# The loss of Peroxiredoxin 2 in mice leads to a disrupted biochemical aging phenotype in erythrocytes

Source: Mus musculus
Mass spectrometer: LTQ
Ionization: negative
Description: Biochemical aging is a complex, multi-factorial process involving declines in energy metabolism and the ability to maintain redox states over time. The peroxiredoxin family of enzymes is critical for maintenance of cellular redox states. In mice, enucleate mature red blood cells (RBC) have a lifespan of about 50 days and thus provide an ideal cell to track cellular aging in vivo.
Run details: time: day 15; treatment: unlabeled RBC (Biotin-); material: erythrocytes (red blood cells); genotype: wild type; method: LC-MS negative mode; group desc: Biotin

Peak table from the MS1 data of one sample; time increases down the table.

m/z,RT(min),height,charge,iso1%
723.3,5.63,9.3e3,-,-
538.8,5.63,8.1e3,-,-
202.3,5.63,7.9e3,-,-
570.7,5.63,6.0e3,-,-
694.2,5.63,4.7e3,-,-
293.5,5.64,1.5e4,-,-
526.4,5.64,1.3e4,-,-
477.4,5.64,1.2e4,-,-
418.4,5.64,1.2e4,-,-
415.3,5.64,1.2e4,-,-
788.1,5.64,1.1e4,-,-
395.5,5.64,1.1e4,-,-
291.2,5.64,1.0e4,-,-
507.0,5.64,9.7e3,-,-
750.8,5.64,9.3e3,-,-
720.7,5.64,8.6e3,-,-
775.4,5.64,6.8e3,-,-
872.4,5.64,5.9e3,-,-
704.7,5.64,4.3e3,-,-
616.3,5.64,3.5e3,-,-
343.4,5.64,1.1e4,-,-
629.2,5.64,1.1e4,-,-
160.2,5.64,9.8e3,-,-
261.3,5.64,9.8e3,-,-
273.3,5.64,8.6e3,-,-
870.3,5.64,8.0e3,-,-
433.3,5.64,6.6e3,-,-
729.0,5.65,1.3e4,-,-
353.3,5.65,1.1e4,-,-
889.7,5.65,1.1e4,-,-
132.2,5.65,1.0e4,-,-
618.4,5.65,7.9e3,-,-
306.4,5.65,6.4e3,-,-
632.6,5.65,6.2e3,-,-
674.6,5.65,4.9e3,-,-
706.3,5.65,3.6e3,-,-
344.0,5.66,1.4e4,-,-
448.4,5.66,1.3e4,1,42
197.2,5.66,9.9e3,-,-
425.3,5.66,9.6e3,-,-
300.2,5.66,8.7e3,-,-
519.7,5.66,8.3e3,-,-
615.1,5.66,8.3e3,-,-
384.4,5.66,7.7e3,-,-
901.9,5.66,7.1e3,-,-
221.2,5.66,6.2e3,-,-
522.2,5.66,4.5e3,-,-
110.1,5.66,3.7e3,-,-
711.5,5.66,3.3e3,-,-
181.2,5.66,1.3e4,-,-
373.9,5.66,1.1e4,-,-
768.0,5.66,9.0e3,-,-
354.9,5.66,6.7e3,-,-
688.5,5.66,6.6e3,-,-
268.3,5.66,6.3e3,-,-
694.9,5.66,6.0e3,-,-
118.3,5.66,5.8e3,-,-
595.8,5.66,5.2e3,-,-
516.5,5.66,4.2e3,-,-
552.6,5.66,2.1e3,-,-
222.2,5.67,1.1e4,-,-
722.8,5.67,7.6e3,-,-
628.6,5.67,6.0e3,-,-
288.4,5.67,5.7e3,-,-
678.1,5.67,5.6e3,-,-
304.4,5.67,4.5e3,-,-
490.5,5.67,4.5e3,-,-
655.6,5.67,4.0e3,-,-
260.1,5.67,3.4e3,-,-
861.5,5.68,1.2e4,-,-
822.6,5.68,9.4e3,-,-
548.3,5.68,9.3e3,-,-
818.2,5.68,9.1e3,-,-
357.1,5.68,8.9e3,-,-
419.6,5.68,8.5e3,-,-
506.3,5.68,8.2e3,-,-
385.4,5.68,6.6e3,-,-
272.3,5.68,6.2e3,-,-
811.1,5.68,5.6e3,-,-
631.5,5.68,3.3e3,-,-
389.4,5.68,3.3e3,-,-
771.6,5.68,3.2e3,-,-
654.9,5.68,2.7e3,-,-
351.3,5.68,1.4e4,-,-
740.5,5.68,1.3e4,-,-
561.6,5.68,1.1e4,-,-
691.9,5.68,1.0e4,-,-
424.4,5.68,8.6e3,-,-
431.5,5.68,5.5e3,-,-
266.4,5.68,4.9e3,-,-
519.4,5.68,4.4e3,-,-
892.0,5.68,4.0e3,-,-
493.0,5.68,3.3e3,-,-
310.5,5.69,1.3e4,-,-
791.7,5.69,1.2e4,-,-
452.4,5.69,1.2e4,-,-
356.8,5.69,9.2e3,-,-
883.1,5.69,8.8e3,-,-
314.3,5.69,8.3e3,-,-
842.2,5.69,6.3e3,-,-
878.6,5.69,5.6e3,-,-
218.3,5.69,4.0e3,-,-
153.2,5.70,1.3e4,-,-
810.1,5.70,1.3e4,-,-
498.7,5.70,1.2e4,-,-
396.5,5.70,8.8e3,-,-
527.2,5.70,8.4e3,-,-
506.8,5.70,7.9e3,-,-
507.9,5.70,4.7e3,-,-
387.1,5.70,4.3e3,-,-
450.5,5.70,2.3e3,-,-
280.5,5.70,1.1e4,-,-
859.5,5.70,8.7e3,-,-
512.8,5.70,8.1e3,-,-
391.8,5.70,6.7e3,-,-
472.2,5.70,5.6e3,-,-
888.1,5.70,4.2e3,-,-
307.2,5.70,3.9e3,-,-
702.9,5.70,3.5e3,-,-
897.6,5.70,2.5e3,-,-
709.3,5.71,1.2e4,-,-
193.2,5.71,7.5e3,-,-
885.2,5.71,7.3e3,-,-
904.5,5.71,6.7e3,-,-
690.5,5.71,6.6e3,-,-
427.3,5.71,6.5e3,-,-
416.5,5.71,6.2e3,-,-
516.0,5.71,5.8e3,-,-
522.6,5.71,4.9e3,-,-
869.5,5.71,4.7e3,-,-
681.2,5.71,4.0e3,-,-
322.3,5.71,3.7e3,-,-
399.1,5.72,1.3e4,-,-
475.5,5.72,1.0e4,-,-
806.1,5.72,8.5e3,-,-
463.7,5.72,6.5e3,-,-
234.2,5.72,5.4e3,-,-
890.1,5.72,4.7e3,-,-
705.2,5.72,3.8e3,-,-
673.4,5.72,3.7e3,-,-
770.5,5.72,3.7e3,-,-
419.5,5.72,1.1e4,-,-
518.5,5.72,1.0e4,-,-
174.2,5.72,6.8e3,-,-
536.5,5.72,5.3e3,-,-
376.4,5.72,4.9e3,-,-
679.9,5.72,4.8e3,-,-
610.9,5.72,4.2e3,-,-
811.5,5.72,3.0e3,-,-
701.5,5.72,2.4e3,-,-
356.3,5.73,1.1e4,-,-
721.5,5.73,1.0e4,-,-
746.5,5.73,8.0e3,-,-
323.3,5.73,7.9e3,-,-
691.4,5.73,7.3e3,-,-
421.7,5.73,7.3e3,-,-
664.6,5.73,6.0e3,-,-
408.6,5.73,5.6e3,-,-
240.1,5.73,4.7e3,-,-
451.4,5.73,3.8e3,-,-
392.5,5.74,1.4e4,-,-
287.3,5.74,1.2e4,-,-
884.8,5.74,9.5e3,-,-
804.7,5.74,8.5e3,-,-
435.4,5.74,8.5e3,-,-
858.3,5.74,8.4e3,-,-
368.6,5.74,8.0e3,-,-
495.1,5.74,7.0e3,-,-
535.6,5.74,5.1e3,-,-
426.4,5.74,4.8e3,-,-
485.1,5.74,2.7e3,-,-
402.3,5.74,1.5e4,-,-
401.1,5.74,1.3e4,-,-
315.2,5.74,9.3e3,-,-
804.2,5.74,5.3e3,-,-
469.3,5.74,5.2e3,-,-
362.5,5.74,4.0e3,-,-
826.4,5.74,3.9e3,-,-
831.0,5.75,1.5e4,-,-
776.4,5.75,1.4e4,-,-
604.3,5.75,9.9e3,-,-
838.5,5.75,9.7e3,-,-
312.5,5.75,9.1e3,-,-
208.4,5.75,9.0e3,-,-
817.9,5.75,7.7e3,-,-
358.4,5.75,6.2e3,-,-
414.0,5.75,6.0e3,-,-
707.4,5.75,5.6e3,-,-
260.0,5.75,4.7e3,-,-
430.3,5.75,4.1e3,-,-
412.9,5.75,3.7e3,-,-
457.6,5.75,3.7e3,-,-
597.6,5.75,3.6e3,-,-
735.5,5.75,3.1e3,-,-
700.7,5.75,2.4e3,-,-
393.3,5.76,9.4e3,-,-
887.5,5.76,6.5e3,-,-
889.2,5.76,6.4e3,-,-
194.2,5.76,5.8e3,-,-
629.3,5.76,4.7e3,-,-
